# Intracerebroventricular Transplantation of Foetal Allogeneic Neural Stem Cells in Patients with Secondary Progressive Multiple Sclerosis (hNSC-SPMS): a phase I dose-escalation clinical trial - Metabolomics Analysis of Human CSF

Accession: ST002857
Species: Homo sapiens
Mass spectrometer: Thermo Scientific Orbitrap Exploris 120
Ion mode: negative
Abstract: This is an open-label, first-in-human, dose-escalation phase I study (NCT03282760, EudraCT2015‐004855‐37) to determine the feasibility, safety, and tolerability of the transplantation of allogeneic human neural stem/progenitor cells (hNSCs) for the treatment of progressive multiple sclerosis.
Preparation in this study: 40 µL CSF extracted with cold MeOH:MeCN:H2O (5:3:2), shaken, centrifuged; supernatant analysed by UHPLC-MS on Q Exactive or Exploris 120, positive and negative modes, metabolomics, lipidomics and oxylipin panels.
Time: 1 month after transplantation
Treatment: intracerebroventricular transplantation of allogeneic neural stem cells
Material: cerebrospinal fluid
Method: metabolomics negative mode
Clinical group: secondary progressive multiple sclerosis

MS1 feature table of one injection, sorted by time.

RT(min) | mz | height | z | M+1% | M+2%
2.83 | 140.986 | 1.5e5 | - | - | -
2.83 | 955.121 | 1.2e5 | - | - | -
2.83 | 835.188 | 1.1e5 | - | - | -
2.83 | 785.054 | 8.3e5 | 1 | 50 | 83
2.83 | 924.400 | 3.2e5 | - | - | -
2.83 | 844.607 | 2.3e5 | - | - | -
2.83 | 137.892 | 2.0e5 | - | - | -
2.83 | 161.046 | 1.9e5 | - | - | -
2.83 | 804.575 | 1.9e5 | - | - | -
2.83 | 663.105 | 1.8e5 | - | - | -
2.83 | 351.203 | 1.7e5 | - | - | -
2.83 | 305.197 | 1.4e5 | - | - | -
2.84 | 659.027 | 9.3e5 | 1 | 56 | 44
2.84 | 279.233 | 4.0e5 | - | - | -
2.84 | 417.341 | 2.9e5 | - | - | -
2.84 | 741.100 | 2.6e5 | - | - | -
2.84 | 524.080 | 2.1e5 | - | - | -
2.84 | 830.592 | 2.1e5 | - | - | -
2.84 | 221.121 | 2.1e5 | - | - | -
2.84 | 538.078 | 2.0e5 | - | - | -
2.84 | 739.102 | 1.9e5 | - | - | -
2.84 | 803.563 | 1.7e5 | - | - | -
2.84 | 160.943 | 1.6e5 | - | - | -
2.84 | 166.994 | 1.3e5 | - | - | -
2.84 | 147.959 | 9.6e4 | - | - | -
2.84 | 613.076 | 2.5e5 | - | - | -
2.84 | 92.022 | 2.1e5 | - | - | -
2.84 | 636.128 | 1.7e5 | - | - | -
2.85 | 134.866 | 4.0e5 | - | - | -
2.85 | 537.078 | 3.1e5 | - | - | -
2.85 | 132.868 | 1.2e6 | - | - | -
2.85 | 99.926 | 7.7e5 | - | - | -
2.85 | 136.863 | 3.8e5 | - | - | -
2.85 | 159.942 | 3.0e5 | - | - | -
2.85 | 103.004 | 2.5e5 | - | - | -
2.86 | 74.991 | 1.2e6 | - | - | -
2.86 | 373.045 | 1.1e6 | - | - | -
2.86 | 225.062 | 8.2e5 | - | - | -
2.86 | 89.024 | 7.2e5 | - | - | -
2.86 | 93.001 | 6.7e5 | - | - | -
2.86 | 597.081 | 5.4e5 | - | - | -
2.86 | 285.083 | 2.2e5 | - | - | -
2.86 | 315.058 | 1.4e6 | - | - | -
2.86 | 317.072 | 1.2e6 | - | - | -
2.86 | 777.359 | 1.1e6 | - | - | -
2.86 | 625.166 | 7.2e5 | - | - | -
2.86 | 141.017 | 6.8e5 | - | - | -
2.86 | 227.022 | 5.9e5 | - | - | -
2.86 | 804.107 | 5.8e5 | 1 | 74 | -
2.86 | 265.148 | 5.3e5 | - | - | -
2.86 | 300.026 | 5.2e5 | - | - | -
2.86 | 194.906 | 4.7e5 | - | - | -
2.86 | 431.033 | 4.7e5 | - | - | -
2.86 | 375.042 | 4.2e5 | - | - | -
2.86 | 301.023 | 3.3e5 | - | - | -
2.86 | 236.096 | 3.2e5 | - | - | -
2.86 | 299.099 | 3.0e5 | - | - | -
2.86 | 275.055 | 2.7e5 | - | - | -
2.87 | 159.939 | 1.2e6 | - | - | -
2.87 | 241.039 | 9.7e5 | - | - | -
2.87 | 857.093 | 6.0e5 | - | - | -
2.87 | 74.990 | 5.3e5 | - | - | -
2.87 | 127.001 | 3.5e5 | - | - | -
2.87 | 201.957 | 2.8e5 | - | - | -
2.87 | 504.122 | 1.2e6 | - | - | -
2.87 | 731.066 | 4.4e5 | - | - | -
2.87 | 725.105 | 3.8e5 | - | - | -
2.87 | 551.148 | 1.1e6 | - | - | -
2.87 | 671.154 | 9.5e5 | - | - | -
2.87 | 611.133 | 7.7e5 | - | - | -
2.87 | 723.107 | 3.6e5 | - | - | -
2.88 | 931.131 | 8.2e5 | 1 | 61 | -
2.88 | 930.134 | 7.6e5 | - | - | -
2.88 | 929.133 | 6.9e5 | - | - | -
2.88 | 816.576 | 5.4e5 | 1 | 59 | -
2.88 | 858.093 | 5.0e5 | 1 | 83 | 67
2.88 | 830.591 | 2.0e5 | - | - | -
2.88 | 136.892 | 1.2e6 | - | - | -
2.88 | 896.155 | 4.5e5 | - | - | -
2.88 | 512.362 | 2.1e5 | - | - | -
2.89 | 160.938 | 3.3e5 | - | - | -
2.89 | 519.391 | 8.7e5 | - | - | -
2.89 | 239.078 | 6.0e5 | - | - | -
2.89 | 453.271 | 5.0e5 | 1 | 25 | -
2.89 | 805.104 | 2.8e5 | - | - | -
2.89 | 107.923 | 1.8e5 | - | - | -
2.89 | 598.082 | 1.4e5 | - | - | -
2.89 | 293.179 | 1.3e5 | - | - | -
2.90 | 893.156 | 1.1e6 | 1 | 88 | 75
2.90 | 373.279 | 4.2e5 | - | - | -
2.90 | 253.217 | 4.0e5 | - | - | -
2.90 | 583.494 | 3.0e5 | 1 | 41 | -
2.90 | 115.040 | 1.1e5 | - | - | -
2.90 | 816.554 | 8.8e4 | - | - | -
2.90 | 897.153 | 2.1e5 | - | - | -
2.90 | 763.609 | 1.3e5 | - | - | -
2.90 | 227.202 | 1.3e5 | - | - | -
2.91 | 427.200 | 6.2e5 | 1 | 28 | -
2.91 | 701.520 | 4.3e5 | 1 | 71 | -
2.91 | 613.541 | 3.8e5 | 1 | 48 | -
2.91 | 627.520 | 3.4e5 | - | - | -
2.91 | 803.662 | 2.4e5 | - | - | -
2.91 | 467.287 | 1.1e6 | 1 | 28 | -
2.91 | 742.540 | 1.1e6 | 1 | 40 | -
2.91 | 790.539 | 8.8e5 | 1 | 64 | -
2.91 | 740.524 | 8.3e5 | 1 | 44 | -
2.91 | 283.264 | 7.6e5 | 1 | 18 | -
2.91 | 473.385 | 6.9e5 | - | - | -
2.91 | 714.508 | 4.7e5 | - | - | -
2.91 | 700.529 | 4.6e5 | - | - | -
2.91 | 407.266 | 3.5e5 | - | - | -
2.91 | 449.258 | 3.0e5 | - | - | -
2.91 | 845.617 | 2.7e5 | - | - | -
2.91 | 628.524 | 2.5e5 | - | - | -
2.91 | 778.576 | 2.5e5 | 1 | 60 | -
2.91 | 163.040 | 2.0e5 | - | - | -
2.91 | 764.523 | 1.4e5 | - | - | -
2.91 | 617.482 | 1.3e5 | - | - | -
2.91 | 761.581 | 9.5e4 | - | - | -
2.91 | 112.986 | 1.2e6 | - | - | -
2.91 | 750.545 | 1.0e6 | 1 | 49 | 13
2.91 | 748.529 | 9.3e5 | 1 | 46 | -
2.91 | 716.524 | 7.3e5 | 1 | 33 | -
2.91 | 339.200 | 6.8e5 | - | - | -
2.91 | 776.560 | 6.7e5 | 1 | 66 | -
2.91 | 533.352 | 6.0e5 | 1 | 41 | -
2.91 | 609.510 | 4.6e5 | - | - | -
2.91 | 585.510 | 4.0e5 | 1 | 45 | -
2.91 | 593.373 | 3.9e5 | - | - | -
2.91 | 520.394 | 3.2e5 | - | - | -
2.91 | 537.078 | 2.8e5 | - | - | -
2.91 | 774.544 | 2.6e5 | 1 | 45 | -
2.91 | 611.383 | 2.4e5 | - | - | -
2.91 | 103.040 | 2.4e5 | - | - | -
2.91 | 159.066 | 1.7e5 | - | - | -
2.91 | 134.047 | 1.5e5 | - | - | -
2.91 | 465.307 | 1.5e5 | - | - | -
2.91 | 128.035 | 1.5e5 | - | - | -
2.91 | 149.061 | 1.5e5 | - | - | -
2.91 | 817.158 | 1.4e5 | - | - | -
2.91 | 793.580 | 1.1e5 | - | - | -
2.91 | 810.529 | 1.0e5 | - | - | -
2.91 | 955.122 | 8.9e4 | - | - | -
2.91 | 146.035 | 7.5e4 | - | - | -
2.91 | 129.019 | 7.3e4 | - | - | -
2.92 | 311.169 | 1.2e6 | 1 | 25 | -
2.92 | 132.868 | 9.6e5 | - | - | -
2.92 | 748.147 | 5.2e5 | 1 | 64 | 52
2.92 | 929.133 | 4.7e5 | - | - | -
2.92 | 930.133 | 4.6e5 | 1 | 92 | -
2.92 | 613.076 | 4.0e5 | 1 | 36 | -
2.92 | 298.047 | 3.7e5 | - | - | -
2.92 | 802.561 | 3.4e5 | - | - | -
2.92 | 803.564 | 3.2e5 | - | - | -
2.92 | 587.339 | 2.6e5 | - | - | -
2.92 | 443.242 | 2.5e5 | - | - | -
2.92 | 441.263 | 1.8e5 | - | - | -
2.92 | 373.063 | 1.6e5 | - | - | -
2.92 | 277.184 | 1.4e5 | - | - | -
2.92 | 838.560 | 1.3e5 | - | - | -
2.92 | 445.239 | 1.1e5 | - | - | -
2.92 | 100.926 | 1.1e5 | - | - | -
2.92 | 504.122 | 1.0e5 | - | - | -
2.92 | 277.051 | 9.2e4 | - | - | -
2.92 | 371.066 | 7.7e5 | - | - | -
2.92 | 135.895 | 4.9e5 | - | - | -
2.92 | 68.996 | 3.8e5 | - | - | -
2.92 | 275.054 | 1.9e5 | - | - | -
2.92 | 125.900 | 1.8e5 | - | - | -
2.92 | 739.103 | 1.5e5 | - | - | -
2.92 | 225.008 | 1.0e5 | - | - | -
2.92 | 525.201 | 8.6e4 | - | - | -
2.92 | 116.945 | 6.8e4 | - | - | -
2.93 | 136.863 | 3.6e5 | - | - | -
2.93 | 805.085 | 1.2e5 | - | - | -
2.93 | 317.072 | 7.1e4 | - | - | -
2.93 | 811.142 | 7.5e5 | - | - | -
2.93 | 225.062 | 9.8e4 | - | - | -
2.94 | 685.115 | 1.1e6 | 1 | 52 | 41
2.94 | 838.161 | 1.7e5 | 1 | 83 | 64
2.94 | 248.582 | 1.5e5 | - | - | -
2.94 | 894.102 | 1.3e5 | - | - | -
2.94 | 689.111 | 9.4e4 | - | - | -
2.94 | 813.140 | 6.9e5 | 1 | 60 | 38
2.94 | 812.143 | 6.4e5 | - | - | -
2.94 | 501.086 | 2.8e5 | - | - | -
2.94 | 392.309 | 1.6e5 | - | - | -
2.94 | 926.522 | 1.1e5 | - | - | -
2.94 | 724.108 | 8.4e4 | - | - | -
2.95 | 805.105 | 2.2e5 | - | - | -
2.95 | 792.576 | 1.9e5 | - | - | -
2.95 | 596.103 | 1.5e5 | - | - | -
2.95 | 774.205 | 1.4e5 | - | - | -
2.95 | 357.105 | 1.1e5 | - | - | -
2.95 | 633.076 | 9.7e4 | - | - | -
2.95 | 869.164 | 8.5e4 | 1 | 67 | -
2.95 | 71.014 | 8.5e4 | - | - | -
2.95 | 523.062 | 7.9e4 | - | - | -
2.95 | 857.093 | 5.5e5 | 1 | 77 | 92
2.95 | 821.116 | 3.3e5 | 1 | 75 | 62
2.95 | 748.191 | 1.9e5 | - | - | -
2.95 | 733.065 | 1.9e5 | 1 | 53 | -
2.95 | 688.113 | 1.8e5 | - | - | -
2.95 | 655.123 | 1.7e5 | - | - | -
2.95 | 641.107 | 1.7e5 | - | - | -
2.95 | 425.071 | 1.4e5 | - | - | -
2.95 | 631.079 | 1.3e5 | - | - | -
2.95 | 597.100 | 1.1e5 | - | - | -
2.95 | 902.522 | 1.1e5 | 1 | 64 | -
2.95 | 771.188 | 9.5e4 | - | - | -
2.95 | 805.579 | 9.2e4 | - | - | -
2.95 | 299.081 | 7.5e4 | - | - | -
2.96 | 535.153 | 4.1e5 | 1 | 35 | -
2.96 | 377.290 | 3.1e5 | - | - | -
2.96 | 653.143 | 1.9e5 | - | - | -
2.96 | 893.101 | 1.6e5 | - | - | -
2.96 | 654.144 | 1.5e5 | 1 | 50 | -
2.96 | 403.325 | 1.4e5 | - | - | -
2.96 | 869.610 | 1.2e5 | - | - | -
2.96 | 884.112 | 1.2e5 | 1 | 80 | 100
2.96 | 649.107 | 1.1e5 | - | - | -
2.96 | 723.107 | 1.1e5 | - | - | -
2.96 | 876.505 | 1.1e5 | - | - | -
2.96 | 840.575 | 8.7e4 | - | - | -
2.96 | 126.936 | 7.6e4 | - | - | -
2.96 | 450.043 | 6.6e4 | - | - | -
2.96 | 801.108 | 1.0e6 | 1 | 74 | 62
2.96 | 511.108 | 8.7e5 | 1 | 37 | 54
2.96 | 789.548 | 1.2e5 | - | - | -
2.96 | 775.203 | 1.1e5 | - | - | -
2.96 | 538.127 | 1.0e5 | - | - | -
2.96 | 799.110 | 1.0e5 | - | - | -
2.96 | 797.166 | 9.3e4 | - | - | -
2.96 | 449.061 | 8.1e4 | - | - | -
2.96 | 641.126 | 7.2e4 | - | - | -
2.96 | 768.531 | 6.4e4 | - | - | -
2.96 | 91.022 | 6.2e5 | - | - | -
2.96 | 155.002 | 3.7e5 | - | - | -
2.96 | 161.046 | 2.3e5 | - | - | -
2.96 | 726.178 | 2.3e5 | 1 | 63 | 37
2.96 | 423.074 | 2.1e5 | - | - | -
2.96 | 576.107 | 9.0e4 | - | - | -
2.96 | 468.290 | 8.3e4 | - | - | -
2.97 | 221.121 | 3.8e5 | - | - | -
2.97 | 773.205 | 2.0e5 | - | - | -
2.97 | 93.021 | 1.8e5 | - | - | -
2.97 | 835.132 | 9.6e4 | - | - | -
2.97 | 357.014 | 9.5e4 | - | - | -
2.97 | 526.109 | 8.6e4 | - | - | -
2.97 | 121.030 | 8.4e4 | - | - | -
2.97 | 127.897 | 7.1e4 | - | - | -
2.97 | 132.868 | 9.3e5 | - | - | -
2.97 | 248.080 | 5.0e5 | - | - | -
2.97 | 141.017 | 4.4e5 | - | - | -
2.97 | 687.168 | 3.4e5 | 1 | 38 | -
2.97 | 88.004 | 1.8e5 | - | - | -
2.97 | 417.322 | 1.2e5 | - | - | -
2.97 | 115.921 | 8.6e4 | - | - | -
2.97 | 116.905 | 8.4e4 | - | - | -
2.97 | 135.042 | 7.8e4 | - | - | -
2.97 | 519.104 | 7.6e4 | - | - | -
2.97 | 128.035 | 7.3e4 | - | - | -
2.97 | 136.893 | 6.7e4 | - | - | -
2.97 | 826.560 | 6.5e4 | - | - | -
2.98 | 299.026 | 5.8e5 | - | - | -
2.98 | 326.188 | 2.1e5 | - | - | -
2.98 | 875.493 | 1.3e5 | - | - | -
2.98 | 300.026 | 1.3e5 | - | - | -
2.98 | 745.118 | 1.1e5 | - | - | -
2.98 | 448.064 | 1.1e5 | - | - | -
2.98 | 241.072 | 9.5e4 | - | - | -
2.98 | 855.595 | 9.3e4 | - | - | -
2.98 | 312.099 | 9.1e4 | - | - | -
2.98 | 772.188 | 9.0e4 | - | - | -
2.98 | 301.023 | 8.8e4 | - | - | -
2.98 | 702.516 | 8.1e4 | - | - | -
2.98 | 463.096 | 8.1e4 | - | - | -
2.98 | 599.131 | 7.8e4 | - | - | -
2.98 | 391.073 | 7.7e4 | - | - | -
2.98 | 793.536 | 7.5e4 | - | - | -
2.98 | 157.123 | 6.9e4 | - | - | -
2.98 | 934.130 | 6.6e4 | - | - | -
2.98 | 371.066 | 8.8e5 | 1 | 23 | 19
2.98 | 721.128 | 8.4e5 | 1 | 50 | 72
2.98 | 445.085 | 4.2e5 | 1 | 27 | 22
2.98 | 401.291 | 3.6e5 | - | - | -
2.98 | 748.146 | 2.6e5 | 1 | 64 | 42
2.98 | 725.123 | 2.4e5 | 1 | 35 | -
2.98 | 778.560 | 1.6e5 | - | - | -
2.98 | 803.086 | 1.2e5 | 1 | 75 | -
2.98 | 751.144 | 1.1e5 | - | - | -
2.98 | 387.097 | 1.1e5 | - | - | -
2.98 | 298.156 | 1.0e5 | - | - | -
2.98 | 277.051 | 6.3e4 | - | - | -
2.99 | 431.069 | 1.1e5 | - | - | -
2.99 | 241.039 | 1.0e5 | - | - | -
2.99 | 587.106 | 7.3e4 | - | - | -
2.99 | 761.581 | 6.3e4 | - | - | -
2.99 | 209.013 | 2.3e5 | - | - | -
2.99 | 112.988 | 1.0e5 | - | - | -
2.99 | 138.860 | 7.4e4 | - | - | -
3.00 | 415.307 | 7.7e5 | 1 | 30 | -
3.00 | 391.262 | 4.2e5 | 1 | 26 | 30
3.00 | 340.203 | 1.2e5 | - | - | -
3.00 | 349.055 | 7.5e4 | - | - | -
3.00 | 267.233 | 4.8e5 | 1 | 23 | -
3.00 | 402.294 | 1.2e5 | - | - | -
3.00 | 115.004 | 8.7e4 | - | - | -
3.00 | 593.874 | 7.6e4 | - | - | -
3.00 | 163.040 | 6.6e4 | - | - | -
3.00 | 367.262 | 1.2e6 | - | - | -
3.00 | 99.926 | 5.9e5 | - | - | -
3.00 | 391.306 | 5.6e5 | - | - | -
3.00 | 417.341 | 2.9e5 | 1 | 22 | -
3.00 | 631.078 | 2.0e5 | - | - | -
3.00 | 449.295 | 1.7e5 | - | - | -
3.00 | 536.381 | 1.4e5 | - | - | -
3.00 | 161.914 | 1.3e5 | - | - | -
3.00 | 831.595 | 1.3e5 | - | - | -
3.00 | 850.491 | 1.0e5 | 1 | 76 | -
3.00 | 957.152 | 1.0e5 | - | - | -
3.00 | 393.296 | 9.7e4 | - | - | -
3.00 | 956.152 | 9.5e4 | - | - | -
3.00 | 828.575 | 9.3e4 | - | - | -
3.00 | 876.505 | 9.3e4 | - | - | -
3.00 | 313.165 | 8.4e4 | - | - | -
3.00 | 502.086 | 7.7e4 | - | - | -
3.00 | 327.180 | 7.6e4 | - | - | -
3.00 | 505.051 | 7.6e4 | - | - | -
3.00 | 611.384 | 7.6e4 | - | - | -
3.00 | 425.185 | 6.2e4 | - | - | -
3.01 | 403.306 | 4.9e5 | 1 | 22 | -
3.01 | 341.174 | 3.2e5 | - | - | -
3.01 | 379.262 | 2.8e5 | - | - | -
3.01 | 136.863 | 2.3e5 | - | - | -
3.01 | 671.118 | 1.7e5 | - | - | -
3.01 | 633.076 | 1.3e5 | - | - | -
3.01 | 798.145 | 1.0e5 | - | - | -
3.01 | 594.376 | 9.7e4 | - | - | -
3.01 | 709.074 | 9.4e4 | - | - | -
3.01 | 822.438 | 9.3e4 | - | - | -
3.01 | 227.202 | 9.1e4 | - | - | -
3.01 | 485.271 | 7.4e4 | - | - | -
3.01 | 606.380 | 7.1e4 | - | - | -
3.01 | 441.263 | 6.7e4 | - | - | -
3.01 | 749.531 | 6.3e4 | - | - | -
3.01 | 857.093 | 4.6e5 | 1 | 71 | 91
3.01 | 808.133 | 3.7e5 | - | - | -
3.01 | 794.141 | 1.4e5 | - | - | -
3.01 | 653.088 | 1.3e5 | - | - | -
3.01 | 884.112 | 1.2e5 | - | - | -
3.01 | 810.132 | 1.1e5 | - | - | -
3.01 | 707.077 | 9.8e4 | - | - | -
3.01 | 343.171 | 9.1e4 | - | - | -
3.01 | 136.965 | 7.2e4 | - | - | -
3.02 | 806.134 | 6.9e5 | - | - | -
3.02 | 784.111 | 4.6e5 | - | - | -
3.02 | 807.157 | 3.8e5 | - | - | -
3.02 | 824.116 | 1.1e5 | - | - | -
3.02 | 127.897 | 7.4e4 | - | - | -
3.02 | 792.142 | 8.7e5 | - | - | -
3.02 | 748.135 | 2.8e5 | - | - | -
3.02 | 146.912 | 1.7e5 | - | - | -
3.02 | 84.951 | 1.3e5 | - | - | -
3.02 | 255.088 | 1.0e5 | - | - | -
3.02 | 579.357 | 8.0e4 | - | - | -
3.03 | 701.165 | 2.8e5 | 1 | 55 | -
3.03 | 725.126 | 2.0e5 | 1 | 53 | -
3.03 | 207.106 | 1.1e5 | - | - | -
3.03 | 599.061 | 1.1e5 | - | - | -
3.04 | 509.064 | 5.9e5 | 1 | 45 | -
3.04 | 793.141 | 3.8e5 | - | - | -
3.04 | 567.088 | 9.1e5 | 1 | 46 | 26
3.04 | 727.074 | 5.7e5 | 1 | 50 | -
3.04 | 539.093 | 4.7e5 | 1 | 49 | 27
3.04 | 304.964 | 3.2e5 | - | - | -
3.04 | 699.149 | 2.1e5 | 1 | 56 | -
3.04 | 437.025 | 1.8e5 | - | - | -
3.04 | 495.049 | 1.1e5 | - | - | -
3.04 | 656.069 | 1.1e5 | - | - | -
3.04 | 597.098 | 1.1e5 | - | - | -
3.04 | 285.065 | 8.0e4 | - | - | -
3.05 | 806.067 | 2.3e5 | - | - | -
3.05 | 603.086 | 1.6e5 | 1 | 57 | -
3.05 | 655.068 | 1.4e5 | - | - | -
3.05 | 696.149 | 1.2e5 | - | - | -
3.05 | 453.037 | 1.2e5 | - | - | -
3.05 | 689.112 | 1.1e5 | - | - | -
3.05 | 783.111 | 1.2e6 | - | - | -
3.05 | 599.078 | 8.1e5 | - | - | -
3.05 | 745.117 | 3.6e5 | 1 | 75 | 84
3.05 | 893.101 | 2.3e5 | - | - | -
3.05 | 809.133 | 1.7e5 | - | - | -
3.05 | 808.157 | 1.7e5 | - | - | -
3.05 | 895.100 | 1.6e5 | - | - | -
3.05 | 115.921 | 1.4e5 | - | - | -
3.05 | 749.135 | 1.3e5 | - | - | -
3.05 | 795.147 | 4.6e5 | - | - | -
3.05 | 821.116 | 3.7e5 | 1 | 74 | -
3.05 | 785.110 | 2.0e5 | - | - | -
